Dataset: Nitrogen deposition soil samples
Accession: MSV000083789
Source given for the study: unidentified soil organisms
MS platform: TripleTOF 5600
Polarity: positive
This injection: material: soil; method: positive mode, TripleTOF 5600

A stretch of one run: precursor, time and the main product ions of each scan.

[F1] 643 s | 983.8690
355.3073/1.7%
384.3282/20.8%
401.3500/19.9%
496.3197/3.5%
663.5787/3.5%
664.5963/2.7%
665.5925/86.5%
683.6136/14.7%
750.5500/42.8%
947.8567/2.7%
947.8770/2.1%
965.8122/2.1%
965.8579/19.8%
965.9329/2.8%
983.8715/100.0%

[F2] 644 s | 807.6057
106.0905/4.0%
122.0975/8.4%
123.0998/4.8%
259.2364/3.8%
259.2479/5.2%
272.2701/5.0%
276.2692/26.3%
338.3114/6.0%
368.3213/4.2%
530.4835/20.4%
530.5031/9.5%
532.5071/4.0%
548.4635/5.1%
548.5026/35.0%
548.5319/3.0%
666.6042/6.7%
668.5948/3.4%
710.5577/100.0%
723.5894/10.5%
739.5510/14.1%
750.5629/5.3%
807.6092/29.5%

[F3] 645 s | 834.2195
221.0893/9.4%
223.0626/13.3%
266.9919/12.0%
281.0530/11.4%
282.0618/15.9%
309.2705/9.2%
341.0220/23.3%
355.0681/82.0%
371.1055/55.6%
415.0355/8.6%
429.0788/13.0%
429.0917/12.0%
429.1087/15.2%
445.1154/23.2%
539.2840/7.3%
591.4913/7.7%
750.5554/8.6%
766.4731/8.7%
766.5117/11.6%
774.5458/17.5%
799.6464/11.9%
834.2233/100.0%

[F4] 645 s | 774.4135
74.0982/35.6%
223.1318/13.4%
384.3286/19.8%
401.3571/20.3%
412.3580/20.5%
429.3720/9.3%
665.6030/100.0%
667.6074/39.2%
683.5958/14.7%
683.6160/41.1%
685.6324/11.8%
693.6293/42.9%
697.6601/32.7%
701.6139/50.6%
701.6642/14.9%
711.5548/12.0%
715.6787/18.0%
729.6592/27.3%
738.5397/61.1%
738.5950/9.2%
738.6268/9.2%
774.4184/21.9%

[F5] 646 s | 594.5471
60.0845/10.0%
69.0724/17.3%
81.0714/4.7%
95.0832/20.3%
121.1048/5.7%
335.2353/9.5%
360.3231/9.9%
576.4371/50.0%
576.5219/25.0%
576.5710/100.0%
577.4600/75.1%
577.4905/37.5%
594.5417/63.4%

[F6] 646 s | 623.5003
124.0069/1.9%
334.2379/14.2%
334.2520/40.9%
352.2477/32.4%
564.4799/4.1%
588.4550/100.0%
606.4644/78.3%
606.4910/65.8%

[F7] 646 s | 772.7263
88.1168/4.6%
105.0731/7.5%
386.3274/14.4%
400.3654/19.6%
403.3568/14.7%
412.3563/5.0%
429.3864/20.3%
536.5040/78.9%
536.5185/17.0%
667.6227/19.0%
685.6363/19.2%
695.6406/100.0%
695.6808/19.4%
713.6392/26.1%
754.5980/60.5%
754.6562/13.4%
772.7321/13.6%

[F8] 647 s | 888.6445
95.0898/1.2%
298.3105/11.2%
335.1165/3.4%
335.1307/1.1%
395.3669/3.7%
548.5428/56.4%
548.5896/1.4%
566.4969/5.9%
566.5521/98.9%
694.7220/3.3%
724.5313/1.7%
724.5617/16.6%
742.5840/100.0%
742.6500/4.2%
888.6444/44.2%

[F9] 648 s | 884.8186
60.0844/11.7%
97.0680/13.4%
109.0703/1.0%
339.3092/7.2%
413.3437/5.9%
413.3755/100.0%
472.4502/54.0%
565.5291/4.6%
849.5670/8.5%

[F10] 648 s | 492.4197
80.0513/54.5%
91.0558/13.9%
105.0722/23.9%
107.0509/35.7%
121.0657/13.9%
129.0696/8.0%
133.0654/52.2%
145.0655/34.8%
147.0816/10.8%
159.0800/31.2%
163.0760/100.0%
171.0781/11.7%
177.0897/14.4%
189.0937/20.6%
201.1023/10.6%
249.0893/17.0%
265.1221/12.2%
267.1064/10.7%
277.1216/10.1%
295.1287/13.7%
325.1422/20.2%
457.2064/12.0%

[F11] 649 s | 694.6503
83.0875/2.0%
97.0636/3.2%
100.1128/2.2%
109.0648/4.6%
221.0853/2.5%
267.0049/12.1%
281.0488/6.9%
281.0555/5.1%
326.9535/4.0%
355.0648/2.1%
366.3756/3.2%
383.3967/8.6%
395.3465/6.6%
410.4074/3.9%
413.3759/100.0%
414.3666/5.6%
610.3502/10.9%
649.6295/8.4%
649.6789/4.2%
676.6461/2.9%
676.6757/38.6%
676.7125/15.0%

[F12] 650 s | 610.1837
73.0483/9.6%
147.0654/8.9%
207.0325/2.1%
221.0845/27.4%
265.0210/1.5%
266.9994/31.1%
281.0511/29.4%
326.9655/5.8%
341.0183/1.4%
355.0700/100.0%
356.0723/1.8%
371.1003/3.6%
384.9540/1.1%
400.9844/15.9%
415.0363/8.3%
489.0553/3.0%
577.1255/2.9%
610.1818/55.4%

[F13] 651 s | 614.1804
73.0474/14.1%
147.0649/19.0%
221.0833/14.5%
223.0811/27.1%
266.9937/11.3%
267.9951/12.9%
268.9944/20.7%
270.9916/14.1%
282.0421/10.8%
283.0512/12.8%
284.0461/10.5%
285.0540/14.1%
355.0592/12.1%
356.0710/24.4%
357.0658/92.2%
358.0555/12.8%
358.0725/26.7%
359.0632/70.7%
402.9745/9.6%
403.9836/13.5%
404.9791/9.6%
614.1755/100.0%

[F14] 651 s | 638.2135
46.0675/16.1%
100.1094/2.6%
334.2510/4.7%
352.2493/12.0%
353.2585/6.4%
355.3657/8.0%
356.3734/16.9%
364.3752/1.6%
381.3796/1.7%
382.3936/23.3%
585.4778/6.2%
603.4464/8.4%
603.4804/25.1%
603.5527/20.9%
619.6125/7.4%
620.5399/2.1%
620.5671/8.5%
620.6150/52.0%
621.4844/19.1%
621.5017/10.6%
621.5400/8.5%
638.2111/100.0%

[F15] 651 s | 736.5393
74.0983/48.1%
439.2126/1.1%
495.2581/1.2%
551.3248/3.9%
556.5199/3.1%
607.3801/5.0%
663.4538/10.7%
718.5445/1.9%
728.0849/1.4%
736.5424/100.0%

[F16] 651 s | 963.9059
100.1128/0.8%
364.3580/2.0%
381.3845/8.5%
627.6191/0.8%
645.6257/62.3%
663.6375/17.9%
927.8833/5.8%
945.8942/19.7%
960.8469/0.6%
963.9018/100.0%

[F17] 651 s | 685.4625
105.0694/7.2%
355.2957/5.3%
384.3242/19.0%
386.3393/55.5%
401.3474/33.1%
403.3663/24.4%
667.6072/100.0%

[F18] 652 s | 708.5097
327.0791/1.3%
355.2948/1.1%
383.1443/3.5%
384.3253/4.6%
401.3573/1.6%
439.2027/15.2%
495.2658/58.0%
496.2715/1.1%
551.3273/58.3%
552.3103/1.3%
552.3372/1.2%
607.3926/66.3%
608.3884/2.0%
661.3693/1.2%
663.4507/100.0%
664.4650/3.6%
665.5961/1.7%
708.5114/55.7%

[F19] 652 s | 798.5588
91.0537/5.0%
121.0918/1.5%
136.0711/4.1%
136.1119/46.6%
327.0820/3.0%
383.1347/11.6%
439.1958/31.1%
439.2300/4.7%
495.2658/100.0%
538.4329/1.6%
538.5379/1.5%
551.3257/45.0%
607.3637/3.3%
607.3741/5.3%
607.3877/2.4%
607.4084/4.9%
663.4359/10.2%
663.4659/9.3%
708.5274/3.5%
708.5881/7.9%
708.6132/35.8%
798.5643/11.2%

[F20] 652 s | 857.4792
116.9675/11.4%
134.9789/3.5%
152.9844/1.3%
194.1178/3.6%
195.0356/100.0%
195.0893/1.0%
495.2516/3.1%
495.2770/1.5%
664.4409/3.6%
685.4476/3.6%
686.4394/3.6%

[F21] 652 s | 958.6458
89.0596/3.5%
116.9689/1.3%
145.1267/2.5%
195.0400/2.5%
195.1286/1.9%
251.1885/35.9%
279.1588/3.5%
279.1821/25.5%
296.1437/2.1%
296.1648/2.3%
296.2064/100.0%
495.2723/1.3%
551.3317/5.6%
586.4847/1.5%
607.3740/1.5%
607.3834/4.4%
607.4088/2.2%
663.4487/41.3%
663.4745/9.3%
663.5016/6.2%

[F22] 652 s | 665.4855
100.1127/7.7%
328.0811/5.1%
366.3748/7.1%
381.3847/20.4%
383.1366/6.3%
383.3986/22.7%
384.1441/13.7%
384.3260/4.6%
385.1417/7.8%
439.2088/7.8%
440.2073/28.8%
441.2124/25.4%
495.2623/12.4%
496.2651/66.9%
497.2718/87.4%
497.3148/7.5%
551.3287/6.7%
552.3289/44.5%
553.3289/83.2%
608.3812/26.1%
609.3927/100.0%
647.6396/98.1%

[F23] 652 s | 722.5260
60.0830/5.1%
381.3863/1.1%
383.1467/3.1%
439.2000/3.2%
439.2212/2.7%
440.2096/1.4%
441.2099/3.1%
495.2668/31.7%
496.2757/1.7%
497.2855/1.7%
551.3275/35.5%
607.3885/38.4%
663.4524/84.1%
664.4540/1.6%
722.5282/100.0%

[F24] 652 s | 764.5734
74.0962/1.3%
80.0509/3.2%
100.1141/2.3%
102.0911/4.8%
102.1066/1.3%
102.1288/100.0%
383.1391/3.7%
439.1970/5.8%
439.2299/1.5%
495.2603/15.9%
551.3287/14.2%
551.3541/3.3%
575.5021/3.2%
607.3838/6.8%
607.4088/4.7%
607.4329/1.6%
608.4088/1.1%
609.3863/1.4%
663.4482/31.7%
664.4376/1.1%
665.4575/1.1%
764.5694/53.8%

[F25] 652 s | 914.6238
102.1278/4.1%
207.1535/1.2%
207.1647/4.4%
235.1552/20.7%
252.1828/27.2%
495.2579/7.1%
551.3246/15.7%
607.3842/20.1%
607.4026/3.6%
607.4423/2.4%
663.4525/100.0%
663.5162/3.3%
680.4661/8.6%
680.4969/3.2%
914.6358/13.7%

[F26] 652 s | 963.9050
100.1127/0.8%
364.3569/2.6%
381.3835/8.2%
627.6118/0.8%
645.6274/58.8%
663.6371/19.5%
927.8835/5.2%
927.9335/1.0%
945.8964/23.1%
963.9045/100.0%

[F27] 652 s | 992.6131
189.0874/1.1%
330.1684/8.0%
364.3569/1.8%
381.3799/9.0%
495.2737/1.8%
551.3306/5.8%
607.3870/15.8%
607.4194/2.3%
645.6288/39.1%
663.4531/100.0%
663.6199/2.2%
663.6441/6.4%
680.4790/8.8%
680.5155/1.5%
927.8757/2.5%
927.9334/1.4%
945.8992/1.8%
945.9385/1.8%
963.8737/2.8%
963.9268/5.7%

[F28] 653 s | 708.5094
383.1405/3.6%
386.3412/1.6%
439.2069/10.5%
495.2661/52.4%
496.2663/1.7%
551.3273/56.0%
552.3476/1.1%
607.3906/69.9%
608.3759/1.3%
661.3672/1.0%
663.4540/100.0%
664.4552/3.3%
685.4387/10.4%
708.5112/52.4%

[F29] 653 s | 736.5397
46.0689/2.8%
72.0818/2.9%
72.0851/1.2%
74.0978/86.8%
327.0788/1.7%
383.1442/19.4%
439.1996/48.4%
495.2646/100.0%
495.3072/2.8%
551.3203/49.2%
574.5149/3.4%
581.5391/2.3%
607.3517/2.3%
607.3674/8.7%
607.3927/16.8%
607.4213/4.7%
663.4277/6.1%
663.4561/27.9%
708.6105/50.1%
708.6482/1.9%
734.3262/1.3%
736.5485/32.8%

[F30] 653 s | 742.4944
80.0513/100.0%
276.2694/1.8%
439.2050/5.7%
495.2653/24.5%
551.3270/28.3%
562.5098/3.1%
607.3916/26.7%
663.4535/76.6%
664.4711/1.1%
724.5507/1.7%
736.6405/1.4%
740.1706/1.0%
742.4949/87.1%

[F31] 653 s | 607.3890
327.0597/3.7%
327.0743/2.5%
327.0895/5.0%
334.2379/13.2%
335.2434/3.8%
383.1273/7.4%
383.1479/21.5%
439.2065/64.1%
495.2627/100.0%
495.2872/38.4%
551.3254/82.6%
551.3843/11.5%
589.4441/3.3%
607.3853/94.5%

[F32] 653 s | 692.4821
184.0756/16.2%
269.2470/2.9%
327.0792/21.0%
328.0737/10.2%
328.0932/5.1%
383.1458/25.1%
384.1318/7.0%
384.1508/21.7%
439.2021/19.8%
439.2204/14.7%
440.2053/53.3%
441.1989/2.3%
495.2530/60.4%
496.2695/100.0%
551.3265/12.1%
552.3401/14.1%
607.3867/19.0%
607.4230/2.6%
608.3929/5.2%
608.4365/2.6%
663.4076/2.7%
663.4412/14.5%

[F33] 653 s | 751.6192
88.0758/7.1%
88.1144/60.1%
89.0714/3.6%
89.1154/7.2%
136.1220/2.2%
439.2077/51.7%
495.2626/56.9%
496.2537/21.1%
551.3343/22.3%
607.3516/9.4%
607.3801/28.0%
607.3969/23.4%
608.4082/28.1%
663.4276/24.4%
663.4546/100.0%
664.4722/39.1%

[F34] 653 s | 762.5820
83.0876/8.7%
100.1125/100.0%
155.0680/4.9%
386.3499/6.8%
402.3538/2.6%
439.1884/4.5%
439.2106/2.7%
495.2568/18.8%
495.2739/7.7%
551.3276/22.3%
551.3642/4.1%
607.3862/29.4%
607.4149/9.6%
663.4511/77.7%
666.5764/6.7%
667.5921/9.0%
681.5674/3.4%
685.6086/4.0%
701.6007/4.6%
745.3522/8.3%
751.6167/5.3%
751.6586/3.6%

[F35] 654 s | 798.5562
91.0549/6.5%
119.0474/1.8%
136.0618/1.4%
136.0752/1.9%
136.1119/100.0%
439.2088/5.5%
495.2602/10.4%
538.5054/2.8%
538.5356/2.3%
551.3195/9.5%
607.3682/3.7%
607.4041/6.5%
618.5750/1.5%
663.4198/5.7%
663.4493/21.5%
663.4768/6.8%
685.4244/2.6%
736.6257/10.2%
736.6516/5.5%
740.5878/2.2%
757.3619/1.7%
798.5477/36.6%

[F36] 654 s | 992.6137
330.1707/8.1%
495.2658/2.0%
551.3322/5.8%
607.3914/19.1%
663.4520/100.0%
680.4800/10.2%

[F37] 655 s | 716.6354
264.2741/33.8%
355.2911/9.2%
384.3305/15.6%
385.3411/9.6%
401.3458/13.5%
414.3804/10.0%
416.3889/12.5%
417.3810/22.5%
518.4803/11.1%
536.5042/25.5%
575.5041/87.7%
639.5630/23.1%
657.5728/9.4%
663.5667/20.5%
667.6174/47.4%
681.6083/68.5%
698.5170/12.9%
698.5612/19.4%
698.6048/9.7%
698.6608/100.0%
699.6208/27.5%
699.6644/9.7%

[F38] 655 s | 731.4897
105.0715/2.9%
384.3271/14.0%
385.3310/16.0%
386.3491/3.8%
387.3449/4.7%
401.3533/9.2%
402.3536/10.1%
403.3835/1.6%
404.3608/3.4%
414.3731/11.0%
415.3766/19.1%
431.3991/6.0%
432.4087/8.6%
667.6220/2.5%
668.6142/21.6%
668.6589/2.9%
686.5994/3.0%
686.6260/6.5%
695.6485/3.0%
696.6469/100.0%
714.6581/28.4%
714.7254/2.2%

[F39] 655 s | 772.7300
105.0709/2.1%
184.0721/5.5%
231.2186/1.6%
339.2859/2.5%
384.3259/16.0%
397.3473/2.7%
401.3521/13.9%
401.3836/1.4%
414.3693/24.8%
431.3900/1.8%
431.4055/6.7%
575.5226/8.6%
695.6423/100.0%
713.6569/33.4%
733.3097/7.5%
735.6026/33.3%
735.6387/53.6%
736.6469/7.4%
772.7191/29.3%

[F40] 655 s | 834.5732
122.0979/2.2%
171.0985/2.6%
171.1495/5.2%
172.1328/5.2%
172.1742/5.8%
384.3284/5.8%
439.1852/8.3%
439.2148/4.1%
495.2282/8.8%
495.2674/18.6%
551.3334/43.9%
607.3823/32.7%
607.4169/27.9%
653.5848/7.6%
663.4597/100.0%
686.4434/20.6%
695.6307/10.4%
695.6865/5.2%
766.5234/2.7%

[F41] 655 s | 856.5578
194.1167/27.5%
195.0379/51.2%
579.5410/14.1%
607.3843/10.9%
664.4753/7.6%
685.4266/100.0%
685.4793/7.7%
686.4274/5.8%
694.5954/7.7%

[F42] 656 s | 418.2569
46.0676/44.8%
55.0596/13.1%
83.0508/16.1%
101.0641/13.3%
111.0431/79.0%
121.0646/4.9%
129.0566/100.0%
135.0812/61.6%
183.1003/47.8%
191.1101/24.4%
201.1027/12.5%
201.1159/78.0%
329.1549/8.0%

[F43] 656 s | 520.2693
46.0688/100.0%
73.0478/28.0%
74.0994/35.2%
80.0491/29.3%
102.1283/16.5%
122.0964/36.2%
177.0517/49.0%
177.1097/32.7%
264.2745/39.9%

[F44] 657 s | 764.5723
74.0978/3.6%
100.1134/3.0%
101.1180/1.7%
102.0938/3.2%
102.1293/100.0%
283.2576/1.5%
482.3877/2.6%
495.2601/5.3%
500.3982/2.0%
551.3097/3.1%
551.3365/4.2%
575.4964/7.8%
588.4930/4.7%
607.3792/3.6%
607.4156/2.2%
647.6152/2.3%
647.6515/9.0%
663.4360/11.0%
663.4727/2.3%
665.6446/9.1%
719.6011/6.0%
764.5685/68.5%

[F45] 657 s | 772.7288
105.0683/2.2%
311.2617/4.3%
311.2772/2.9%
339.2881/11.0%
355.2953/3.1%
384.3223/18.1%
401.3512/10.3%
401.3718/3.3%
414.3737/32.5%
431.3933/4.5%
431.4261/5.6%
495.4766/4.8%
575.5092/35.8%
665.5452/5.6%
665.6136/8.4%
695.6009/4.3%
695.6414/100.0%
713.6289/14.5%
713.6558/8.0%
764.5441/3.0%
764.5695/12.0%
772.7213/16.6%

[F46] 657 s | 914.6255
73.0298/2.0%
133.0857/2.0%
145.1196/2.8%
207.1498/1.7%
207.1640/1.7%
235.1553/12.0%
252.1828/22.6%
330.1745/9.5%
414.3633/3.0%
551.3198/17.7%
607.3705/10.8%
607.3913/3.6%
607.4139/9.3%
663.4440/100.0%
663.5072/4.5%
914.6177/8.8%

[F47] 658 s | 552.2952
105.0722/15.4%
107.0515/54.0%
119.0503/12.5%
121.0643/15.8%
133.0661/65.9%
135.0833/18.4%
145.0659/43.1%
147.0817/31.2%
159.0791/24.4%
163.0764/100.0%
181.0896/21.3%
189.0927/16.8%
193.0871/12.0%
203.1128/26.6%
213.0876/12.6%
223.1365/27.9%
239.1081/22.2%
251.1112/13.6%
295.1360/14.8%
325.1440/35.0%
493.2343/12.8%
552.2881/75.9%

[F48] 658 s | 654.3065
91.0560/3.1%
105.0731/6.8%
107.0508/3.3%
121.0682/5.6%
133.0634/11.6%
143.1069/2.6%
145.0677/7.1%
147.0905/7.1%
152.0681/2.6%
159.0896/2.7%
163.0777/25.2%
177.0938/2.8%
189.0927/5.1%
201.0885/3.8%
239.1081/3.3%
263.1129/4.3%
265.1130/3.9%
469.2000/6.9%
513.2266/4.8%
619.5408/8.0%
636.5703/4.0%
654.3003/100.0%

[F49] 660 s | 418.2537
43.0231/2.4%
46.0684/60.6%
55.0553/6.0%
73.0664/4.6%
80.0509/4.8%
83.0494/7.4%
101.0605/13.5%
105.0659/5.5%
107.0520/25.8%
111.0441/30.1%
129.0535/49.7%
135.0775/2.1%
147.0784/6.5%
155.1118/4.5%
183.1029/23.0%
201.1141/100.0%
311.1510/6.3%
329.1533/44.0%
401.2140/89.7%

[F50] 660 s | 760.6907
131.0853/1.3%
353.2837/1.2%
355.3070/6.1%
367.2888/2.7%
384.3282/44.7%
385.3341/1.6%
401.3546/37.3%
402.3561/1.5%
665.5966/100.0%
683.6030/14.3%
683.6331/4.2%
684.5905/2.3%
701.6171/51.9%
701.6713/1.8%
702.6324/1.2%
760.6817/12.7%

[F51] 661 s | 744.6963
105.0736/2.8%
117.0713/1.6%
131.0846/2.5%
300.2262/1.5%
355.3017/7.8%
367.2850/2.0%
367.2968/3.1%
384.3270/57.8%
386.3417/26.6%
399.3333/2.1%
401.3567/22.3%
403.3696/14.1%
564.5123/1.6%
663.6065/5.2%
665.5873/6.6%
665.6178/8.1%
667.6102/100.0%
685.6251/35.1%
695.6610/1.8%
699.5953/2.3%
726.6075/2.8%
744.6878/17.1%

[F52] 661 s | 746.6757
105.0696/1.3%
184.0766/1.7%
285.2447/18.8%
311.2662/1.8%
339.2895/18.3%
355.2971/4.1%
367.2990/2.0%
384.3268/33.6%
385.3298/1.8%
386.3465/1.2%
401.3525/31.6%
404.3720/1.2%
549.4843/27.7%
567.5051/3.6%
665.5972/100.0%
666.5982/4.5%
669.6006/1.5%
683.6068/20.2%
693.6443/1.7%
701.6193/47.6%
702.6194/1.5%
746.6780/6.7%

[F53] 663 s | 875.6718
81.0727/2.2%
105.0689/5.1%
195.0330/12.6%
285.2453/14.6%
339.2917/19.7%
355.3000/18.7%
367.2807/9.6%
384.3226/100.0%
401.3357/4.9%
401.3515/13.1%
401.3700/5.8%
549.5002/5.8%
645.6225/88.8%
663.6531/12.7%
665.5575/4.3%
665.5958/20.2%
665.6231/19.1%
681.6217/6.5%
681.6489/50.2%
681.6773/4.3%
681.7019/4.3%
701.5913/6.5%

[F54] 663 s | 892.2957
73.0519/4.3%
147.0690/8.1%
191.1100/4.6%
221.0868/10.0%
266.9972/16.4%
281.0498/28.0%
341.0130/3.1%
341.0274/9.3%
355.0720/73.9%
371.0930/9.7%
371.1054/48.3%
429.0932/5.2%
445.1157/10.6%
445.1246/10.6%
503.1113/15.0%
645.6078/12.8%
807.4880/4.8%
815.1844/14.4%
892.2973/100.0%

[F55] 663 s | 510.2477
105.0690/47.7%
107.0497/100.0%
119.0488/44.8%
119.0877/14.2%
121.0649/22.4%
133.0640/85.8%
143.0866/17.8%
145.0644/80.5%
147.0799/11.3%
159.0766/14.1%
163.0783/92.5%
177.0892/29.8%
181.0864/67.5%
189.0887/25.6%
193.0883/36.1%
219.1146/27.6%
251.1062/17.7%
307.1432/13.1%
325.1429/13.5%
343.1632/13.8%
493.2116/12.4%
510.2414/71.6%

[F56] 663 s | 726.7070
100.1118/2.5%
136.1197/1.9%
364.3349/1.9%
364.3615/9.1%
367.3756/2.5%
381.3787/10.9%
381.3925/16.6%
645.5912/12.8%
645.6268/100.0%
647.6351/1.7%
648.6367/2.5%
649.6479/7.6%
649.6973/2.5%
663.6151/4.2%
663.6558/19.0%
667.6671/1.3%
667.6921/3.8%
681.6071/5.2%
681.6451/87.3%
682.6500/1.7%
683.4744/3.9%
726.7157/1.8%

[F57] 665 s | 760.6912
117.0704/1.2%
131.0863/1.2%
184.0710/1.3%
355.2900/2.7%
367.3020/1.4%
384.3246/34.4%
395.3734/1.4%
400.0840/1.1%
401.3533/32.6%
665.5977/100.0%
666.6054/1.3%
683.5701/1.5%
683.6075/14.6%
683.6654/1.1%
701.6147/52.1%
702.6146/2.3%
723.5982/50.6%
723.6395/8.8%
760.6860/13.5%

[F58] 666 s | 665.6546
100.1132/5.8%
117.1370/1.0%
364.3532/5.9%
366.3730/6.9%
381.3819/25.5%
383.3978/22.4%
384.3292/8.4%
401.3554/3.0%
647.6399/100.0%
647.7094/1.1%
665.6549/42.8%

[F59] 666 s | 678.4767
89.0577/4.8%
133.0835/2.0%
137.0471/5.3%
149.0927/4.1%
152.0600/4.2%
175.0945/1.5%
181.0836/6.1%
335.2589/12.4%
537.4954/18.3%
549.4684/23.9%
549.4939/8.0%
661.4224/2.9%
661.4653/4.4%
678.4836/100.0%

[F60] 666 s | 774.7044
74.0978/34.4%
384.3167/10.3%
401.3468/23.8%
412.3651/2.7%
577.5146/9.5%
665.6014/100.0%
665.6396/6.8%
667.6067/23.8%
683.6063/18.8%
683.6192/13.8%
685.6423/13.8%
693.6170/17.3%
693.6497/15.6%
697.6627/13.9%
698.3306/13.9%
701.5742/7.0%
701.6249/31.4%
701.6620/10.5%
715.6246/7.0%
729.6274/7.1%
729.6605/16.0%
774.6982/98.6%

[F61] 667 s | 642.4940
80.0510/5.5%
104.9625/10.5%
147.0752/5.0%
195.0339/5.7%
259.2371/15.4%
276.2263/34.0%
308.2538/37.1%
318.2851/21.9%
339.1952/5.0%
356.2210/18.0%
356.2400/7.7%
360.3311/36.2%
374.2350/100.0%
381.2903/5.3%
398.2429/38.1%
544.4963/14.3%
544.5063/6.4%
563.4555/92.2%
606.4698/10.1%
624.4515/88.4%
624.4755/99.7%
625.4965/10.2%

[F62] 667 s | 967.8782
384.3268/35.7%
386.3274/2.2%
386.3437/12.4%
401.3539/32.7%
402.3539/4.5%
403.3565/9.7%
403.3754/6.7%
647.6177/9.4%
665.5993/86.1%
666.6096/5.8%
667.5980/37.2%
667.6241/47.9%
668.6014/7.7%
683.6121/15.5%
949.8335/17.2%
949.9075/17.2%
964.7859/6.9%
967.8840/100.0%

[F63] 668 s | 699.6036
80.0542/3.9%
105.0690/6.7%
136.0609/56.6%
352.2576/16.3%
382.3151/10.6%
384.3011/12.7%
384.3292/63.6%
399.3329/13.0%
399.3599/13.0%
400.3109/13.0%
400.3535/26.0%
401.3471/34.7%
620.4790/48.6%
662.4733/5.6%
662.5137/22.2%
663.5703/100.0%
663.5928/33.5%
663.6480/16.7%
681.5511/11.3%
681.5851/17.0%
681.6156/50.9%
699.6128/88.8%
